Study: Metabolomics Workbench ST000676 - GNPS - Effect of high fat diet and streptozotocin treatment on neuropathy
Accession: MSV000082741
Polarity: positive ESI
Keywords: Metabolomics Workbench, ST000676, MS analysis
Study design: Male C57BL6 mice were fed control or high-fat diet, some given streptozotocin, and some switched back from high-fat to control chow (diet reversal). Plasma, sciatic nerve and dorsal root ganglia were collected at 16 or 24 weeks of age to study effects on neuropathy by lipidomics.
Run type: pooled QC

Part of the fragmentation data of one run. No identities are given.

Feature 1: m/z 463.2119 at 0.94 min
59.064:172
119.085:11
227.021:11
284.154:6
301.139:18
311.193:13
341.023:23
359.191:30
361.145:10
365.154:14
381.099:24
403.125:11
418.215:15
421.180:18
422.177:114
430.098:18
444.997:22
446.219:15
446.262:22
446.291:7
446.339:15
463.211:999

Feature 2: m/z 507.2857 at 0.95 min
102.129:31
111.092:303
175.013:42
184.076:39
331.130:138
343.217:37
365.136:57
377.106:40
387.193:55
395.097:221
433.143:44
433.158:57
439.192:63
444.967:28
445.140:37
446.947:42
447.134:42
447.343:28
451.165:953
465.160:30
490.223:41
507.284:999

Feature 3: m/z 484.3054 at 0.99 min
88.076:14
88.113:371
89.061:7
100.113:19
133.085:14
327.202:47
431.349:8
449.371:9
467.360:44
484.305:999

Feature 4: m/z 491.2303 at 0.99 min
59.062:164
120.088:7
283.093:13
340.182:7
365.130:6
409.185:11
429.164:13
431.249:8
432.220:18
456.234:6
473.350:6
474.243:5
491.230:999

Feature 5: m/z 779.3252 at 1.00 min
274.276:45
365.137:566
437.194:999
481.247:26

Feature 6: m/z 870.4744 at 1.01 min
119.086:150
177.127:32
261.114:276
263.128:346
305.173:31
323.178:35
397.202:372
414.226:296
438.200:22
439.250:999
454.164:29
455.168:130
455.243:32
455.278:24
456.173:175
456.268:207
457.261:102
473.267:44
473.284:36
474.286:927
808.155:23
870.480:868

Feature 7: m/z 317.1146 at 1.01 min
57.073:26
111.117:20
150.133:20
175.146:31
236.245:27
246.228:88
254.248:22
256.965:83
264.240:137
281.248:63
282.250:999
299.258:30
300.262:559
317.116:683

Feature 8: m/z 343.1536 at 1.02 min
59.065:22
77.042:32
98.983:22
105.034:267
163.075:999
174.993:43
240.231:32
283.164:54
287.071:23
301.141:78
302.144:388
327.082:45
343.151:82

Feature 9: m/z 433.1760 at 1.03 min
107.086:24
119.085:320
120.089:179
133.065:30
135.080:131
136.084:75
281.138:56
282.141:87
398.204:21
415.209:25
416.215:999
433.177:38

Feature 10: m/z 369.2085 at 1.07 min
119.086:353
133.064:631
145.099:259
157.103:243
164.952:293
173.093:733
173.135:285
194.068:286
201.130:455
219.097:229
219.138:278
234.055:207
266.978:999
275.285:199
278.076:258
278.091:413
279.012:349
301.139:550
313.117:411
351.187:203
352.160:443
352.241:265

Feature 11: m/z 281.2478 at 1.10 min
57.073:58
95.085:32
107.085:32
109.101:42
122.033:33
123.035:68
133.065:59
133.101:31
135.083:46
149.023:630
150.026:769
151.028:999
165.132:36
179.146:34
180.978:37
198.089:32
206.085:90
207.089:171
225.101:36
245.231:70
263.238:123
281.246:384

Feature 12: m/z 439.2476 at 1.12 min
59.065:51
83.052:25
95.051:21
111.044:26
119.085:651
133.063:99
149.132:20
177.095:69
261.113:413
263.125:53
281.151:18
305.167:83
338.202:40
368.301:32
398.237:82
403.326:44
422.333:34
439.248:999

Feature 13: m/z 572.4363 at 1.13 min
89.061:13
133.086:38
175.094:7
177.110:19
184.073:20
185.072:7
186.078:28
187.080:11
221.134:12
273.243:8
309.188:11
371.225:9
415.253:49
490.281:15
511.379:16
537.424:11
552.314:7
554.341:11
555.328:11
555.406:160
570.612:23
572.432:999

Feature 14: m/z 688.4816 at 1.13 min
274.274:999
531.244:30
531.263:34
542.314:26
585.193:47
585.212:22
590.300:22
590.335:64
604.304:23
606.274:20
606.300:57
628.274:34
653.473:21
670.340:24

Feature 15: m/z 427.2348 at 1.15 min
59.062:348
85.029:13
88.110:32
89.119:19
119.087:172
133.065:67
134.071:24
185.112:28
273.046:45
307.109:12
324.306:37
324.333:56
326.190:12
335.181:50
367.172:13
395.186:41
427.236:999

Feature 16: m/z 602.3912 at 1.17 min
184.073:256
526.325:37
544.339:999
602.392:168

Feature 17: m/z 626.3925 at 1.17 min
184.073:145
550.328:65
568.338:999
626.393:144

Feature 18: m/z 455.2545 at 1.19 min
59.063:402
101.105:9
119.086:51
414.261:17
420.347:70
437.330:18
437.388:12
438.360:30
455.252:999

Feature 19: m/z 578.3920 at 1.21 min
184.073:230
502.332:47
520.341:999
566.323:32
578.394:164

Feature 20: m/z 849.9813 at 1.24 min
104.107:41
483.239:73
507.251:135
520.343:39
521.354:32
531.248:236
532.243:36
533.237:27
542.323:223
543.323:48
566.322:656
567.325:55
568.319:23
568.347:101
590.325:999
591.319:108
687.165:20
746.290:21
849.989:587

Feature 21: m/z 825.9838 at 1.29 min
104.107:40
184.070:27
483.245:206
484.247:29
507.247:149
520.337:101
531.249:89
542.322:999
543.325:98
544.339:128
563.305:23
566.320:677
567.323:95
568.336:134
590.317:400
591.328:68
825.979:684

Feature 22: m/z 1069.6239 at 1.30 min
184.073:21
526.333:25
543.323:24
544.338:999
568.338:411
1069.628:959

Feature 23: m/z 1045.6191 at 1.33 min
184.074:24
502.332:21
520.341:999
544.340:586
568.339:60
1045.632:901

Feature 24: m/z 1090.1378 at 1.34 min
184.073:130
520.341:198
521.341:177
522.346:77
542.325:89
543.322:33
544.340:382
545.342:289
546.348:234
547.351:94
566.316:92
567.325:46
568.340:124
569.342:123
570.347:145
571.359:69
590.322:47
1063.669:43
1064.680:49
1086.657:39
1087.671:102
1090.140:999

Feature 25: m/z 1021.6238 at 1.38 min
496.337:73
502.330:22
520.339:999
544.339:148
1021.625:660

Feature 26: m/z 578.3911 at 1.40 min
104.107:26
184.073:109
502.330:79
520.340:999
578.394:145

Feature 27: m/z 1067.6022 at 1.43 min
184.074:21
483.248:55
520.340:248
521.337:193
522.340:23
542.321:999
543.323:43
544.335:24
546.352:46
547.355:48
548.358:37
566.319:635
1067.597:416

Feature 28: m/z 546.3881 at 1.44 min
86.098:27
104.107:89
125.000:45
184.074:999
185.076:26
528.345:298
529.375:23
544.620:34

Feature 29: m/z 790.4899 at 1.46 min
104.106:41
184.074:70
459.247:105
483.244:223
496.345:88
507.251:30
518.323:441
519.313:54
519.329:111
520.340:401
521.344:140
542.322:999
543.323:314
544.339:60
546.348:64
566.327:91
567.326:32
568.334:47
630.190:75
729.377:192
772.499:29
773.576:86

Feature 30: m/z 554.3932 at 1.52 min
104.107:26
184.074:189
478.328:85
496.339:999
554.394:149

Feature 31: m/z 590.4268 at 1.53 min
104.107:21
133.087:35
165.093:14
177.111:26
221.142:26
247.203:27
291.230:54
335.260:30
385.260:15
403.231:14
447.252:27
487.216:23
493.430:20
518.315:14
518.343:14
531.246:252
546.361:15
560.290:20
573.392:191
573.496:15
588.500:17
590.424:999

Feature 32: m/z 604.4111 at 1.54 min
184.073:116
528.345:51
546.355:999
604.404:205

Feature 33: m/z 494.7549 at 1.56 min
104.105:57
104.117:143
184.071:999
229.003:85
435.155:58
476.224:122
478.215:490
478.326:123

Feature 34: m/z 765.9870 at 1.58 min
459.247:225
460.252:24
518.322:999
519.324:113
765.990:256

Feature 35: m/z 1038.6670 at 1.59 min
459.251:26
496.341:10
518.320:245
519.322:39
542.317:14
543.331:14
568.332:75
1013.647:410
1014.661:75
1038.659:999

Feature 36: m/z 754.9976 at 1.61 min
104.108:28
184.074:54
459.247:180
478.330:55
496.338:712
497.342:64
518.320:999
519.323:93
754.987:152

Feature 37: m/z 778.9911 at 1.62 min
104.107:29
146.978:28
284.334:53
459.234:42
459.249:112
459.268:24
485.269:120
496.337:48
496.356:29
518.321:999
519.323:104
544.339:330
545.333:52
719.287:23
778.998:391

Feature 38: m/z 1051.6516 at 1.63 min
104.108:31
496.337:69
497.347:23
518.318:277
519.320:78
544.334:24
568.338:31
569.332:17
991.649:34
992.645:39
992.680:25
992.705:25
993.678:772
1013.661:155
1014.658:73
1017.663:22
1021.635:88
1022.153:26
1039.670:101
1040.651:16
1040.676:23
1051.659:999

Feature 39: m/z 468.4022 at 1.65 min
89.061:132
133.086:216
177.112:128
195.121:28
239.150:39
283.176:999
451.362:355

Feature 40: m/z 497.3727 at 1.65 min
60.083:23
86.098:67
87.101:25
104.107:278
105.111:140
125.000:112
166.063:48
184.073:823
185.076:507
258.110:60
259.114:33
313.273:42
314.277:159
420.259:70
479.332:999
495.763:96

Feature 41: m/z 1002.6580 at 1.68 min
496.339:234
497.342:29
518.319:143
991.671:999
992.668:227
1002.655:756

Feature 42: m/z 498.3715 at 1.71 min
86.098:51
104.109:283
105.112:109
106.113:30
125.000:54
184.074:999
185.077:501
186.078:377
314.278:30
315.280:66
421.262:36
478.330:37
480.335:745
496.761:65

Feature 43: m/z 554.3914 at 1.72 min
104.108:25
184.074:117
478.329:79
496.340:999
554.392:148

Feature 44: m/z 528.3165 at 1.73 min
86.098:5
104.109:48
162.943:7
184.077:6
240.108:6
313.275:10
321.210:8
339.289:21
345.302:8
387.290:80
425.268:8
431.188:11
457.200:17
469.289:101
478.268:6
478.329:33
498.784:22
504.342:19
504.366:6
510.299:42
511.381:7
528.320:999

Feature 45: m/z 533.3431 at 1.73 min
104.107:20
119.087:7
146.984:16
184.073:47
328.292:16
339.285:20
473.274:15
474.253:8
474.272:24
485.265:87
486.259:16
504.343:29
519.343:8
520.680:8
522.356:309
523.329:8
523.361:31
531.648:11
533.343:999

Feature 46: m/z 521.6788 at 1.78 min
86.098:50
104.108:281
125.000:75
166.064:33
184.074:999
258.111:55
339.290:105
445.272:47
504.346:795

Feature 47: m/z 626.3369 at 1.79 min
104.107:34
463.219:213
485.263:375
544.336:999
566.320:110
568.328:54
626.335:771

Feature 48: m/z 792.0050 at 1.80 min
89.063:36
133.086:128
134.089:34
177.114:79
221.143:33
265.165:38
266.169:35
354.221:34
457.145:35
459.266:34
485.264:141
504.315:37
518.317:355
522.355:49
544.339:999
545.340:84
548.340:50
591.353:244
592.362:535
593.362:57
774.568:111
791.995:276

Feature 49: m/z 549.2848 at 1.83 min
59.063:73
86.099:15
104.107:18
125.001:14
184.074:540
185.078:125
437.201:15
489.236:12
493.228:13
504.349:22
505.344:36
531.365:55
547.604:18
547.635:17
549.281:999

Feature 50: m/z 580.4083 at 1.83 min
104.108:26
184.074:114
504.345:85
522.354:999
580.408:156

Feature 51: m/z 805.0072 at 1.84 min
485.264:187
544.338:999
545.338:118
805.006:296

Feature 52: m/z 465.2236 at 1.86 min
119.085:89
131.085:39
145.103:26
165.048:26
167.060:36
197.073:105
209.129:37
220.125:279
222.144:35
223.149:89
225.070:64
235.149:999
236.154:25
237.164:256
259.015:26
281.111:104
299.121:62
301.142:52
313.134:97
331.147:541
465.221:510

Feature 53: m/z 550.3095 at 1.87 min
59.063:295
60.066:44
104.109:91
119.086:231
133.063:51
184.073:999
185.077:383
186.078:209
229.001:64
237.162:140
254.252:79
272.259:240
309.132:54
435.171:218
447.246:136
491.230:142
491.259:54
504.356:71
532.369:226
533.289:694
548.579:48
548.617:48

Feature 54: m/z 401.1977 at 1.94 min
59.062:12
88.107:6
123.117:11
141.079:8
240.235:13
281.179:14
301.130:6
319.194:107
319.209:40
341.108:9
341.166:9
341.186:67
341.219:6
342.154:9
359.237:6
365.328:10
384.218:10
384.317:10
401.198:999

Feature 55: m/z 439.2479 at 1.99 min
59.064:32
107.082:17
119.088:25
133.063:40
133.101:26
135.079:57
159.116:64
161.131:53
207.099:97
239.152:51
240.149:39
263.125:66
267.285:37
267.302:20
285.300:32
305.170:49
319.195:695
320.206:41
379.221:181
421.291:26
422.352:62
439.247:999

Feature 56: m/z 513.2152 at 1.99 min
184.073:83
185.075:40
186.078:47
457.152:999
495.348:53
513.213:464

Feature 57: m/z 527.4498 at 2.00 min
89.060:196
90.063:36
133.086:321
134.089:100
177.112:162
178.116:64
195.124:23
221.139:55
222.140:27
239.150:42
240.153:20
283.176:50
284.177:43
327.202:779
328.206:999
454.131:27
510.189:85
510.408:431

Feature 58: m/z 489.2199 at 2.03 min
147.021:119
241.064:42
245.000:22
321.029:384
377.090:999
433.154:697
489.218:750

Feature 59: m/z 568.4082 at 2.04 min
104.107:21
184.073:104
492.345:65
510.356:999
568.409:150

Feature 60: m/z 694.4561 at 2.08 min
164.117:7
184.072:146
579.530:269
588.303:9
632.302:6
694.465:999

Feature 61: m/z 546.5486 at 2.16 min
59.063:34
146.981:197
184.073:23
341.305:300
487.279:999
544.623:21

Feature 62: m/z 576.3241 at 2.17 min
88.114:223
119.087:91
133.065:20
235.147:7
263.129:43
307.117:14
397.202:43
411.179:20
433.148:8
531.275:287
574.490:6
576.326:999

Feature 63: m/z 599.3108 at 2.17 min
69.047:62
111.093:24
119.086:115
133.065:25
219.176:50
235.148:13
263.131:45
307.112:21
397.200:79
411.169:16
411.188:21
470.218:20
526.286:13
529.600:17
531.274:631
599.312:999
